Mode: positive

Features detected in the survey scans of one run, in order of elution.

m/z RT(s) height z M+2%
140.960 361 6.5e0 - -
114.973 361 1.6e1 - -
699.197 362 4.4e1 - -
186.962 363 4.3e1 - -
115.964 363 1.3e1 - -
775.211 363 1.4e1 - -
631.164 363 9.9e0 - -
145.930 365 1.9e1 - -
158.004 365 1.9e1 - -
201.007 365 1.2e1 - -
186.956 365 4.3e1 - -
659.192 365 1.9e1 - -
117.940 365 8.9e0 - -
331.080 366 1.2e1 - -
111.520 366 7.4e0 - -
143.972 367 9.1e0 - -
102.091 368 1.6e1 - -
241.895 368 1.2e1 - -
111.525 368 1.0e1 - -
184.988 369 1.4e1 - -
154.995 369 2.6e1 - -
169.975 369 1.7e1 - -
241.885 370 8.7e0 - -
258.889 370 8.1e0 - -
112.963 371 1.6e1 - -
186.960 371 4.3e1 - -
111.986 372 2.7e1 - -
102.095 372 1.8e1 - -
159.969 372 1.5e1 - -
115.968 373 2.1e1 - -
139.987 373 1.6e1 - -
557.175 375 2.2e1 - -
154.993 375 2.2e1 - -
169.978 375 1.8e1 - -
689.205 376 3.1e1 - -
143.964 376 1.0e1 - -
156.009 376 7.0e0 - -
112.958 378 1.6e1 - -
111.524 378 1.1e1 - -
139.988 379 1.3e1 - -
